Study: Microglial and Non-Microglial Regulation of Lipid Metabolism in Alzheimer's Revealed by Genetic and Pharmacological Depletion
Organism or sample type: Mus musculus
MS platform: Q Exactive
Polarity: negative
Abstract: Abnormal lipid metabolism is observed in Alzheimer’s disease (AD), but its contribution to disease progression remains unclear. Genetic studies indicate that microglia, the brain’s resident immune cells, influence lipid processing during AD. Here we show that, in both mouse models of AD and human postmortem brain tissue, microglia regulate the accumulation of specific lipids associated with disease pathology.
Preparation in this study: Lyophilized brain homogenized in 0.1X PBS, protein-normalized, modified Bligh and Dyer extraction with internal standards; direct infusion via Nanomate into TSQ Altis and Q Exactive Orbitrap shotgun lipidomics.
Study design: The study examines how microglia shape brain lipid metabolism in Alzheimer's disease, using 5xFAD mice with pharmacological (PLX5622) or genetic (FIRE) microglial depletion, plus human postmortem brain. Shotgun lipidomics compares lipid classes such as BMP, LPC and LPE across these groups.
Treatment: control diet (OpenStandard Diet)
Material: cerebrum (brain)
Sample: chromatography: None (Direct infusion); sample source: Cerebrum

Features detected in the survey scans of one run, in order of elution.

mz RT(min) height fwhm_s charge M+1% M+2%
728.557 1.58 2.1e4 4 - - -
844.943 1.61 2.1e4 4 - - -
845.643 1.62 2.1e4 6 - - -
960.424 1.63 2.2e4 4 - - -
723.453 1.63 2.0e4 23 - - -
938.929 1.63 1.7e4 3 - - -
650.969 1.63 1.7e4 5 - - -
552.972 1.63 1.6e4 5 - - -
877.894 1.64 2.0e4 7 - - -
770.525 1.64 2.0e4 4 - - -
752.942 1.64 1.9e4 6 - - -
725.439 1.65 1.9e4 5 - - -
702.945 1.65 1.8e4 6 - - -
653.961 1.68 1.9e4 7 - - -
786.944 1.68 1.6e4 3 - - -
884.425 1.68 1.2e4 3 - - -
652.965 1.69 1.6e4 4 - - -
852.935 1.69 1.5e4 4 - - -
556.947 1.70 1.9e4 7 - - -
570.947 1.70 1.9e4 8 - - -
624.445 1.70 1.8e4 5 - - -
557.242 1.70 1.6e4 5 - - -
751.436 1.73 2.2e4 9 - - -
684.955 1.73 2.0e4 7 - - -
755.942 1.73 2.0e4 4 - - -
942.805 1.73 1.9e4 10 - - -
553.967 1.74 2.2e4 7 - - -
599.253 1.74 2.1e4 23 - - -
853.947 1.74 2.0e4 3 - - -
654.961 1.74 2.0e4 11 - - -
616.946 1.75 1.8e4 4 - - -
730.951 1.77 1.9e4 5 - - -
822.943 1.77 1.6e4 4 - - -
661.904 1.79 1.9e4 6 - - -
720.953 1.79 1.7e4 3 - - -
890.950 1.79 1.3e4 3 - - -
652.948 1.83 1.6e4 6 - - -
702.962 1.83 1.3e4 2 - - -
670.956 1.84 2.1e4 9 - - -
689.458 1.84 1.8e4 5 - - -
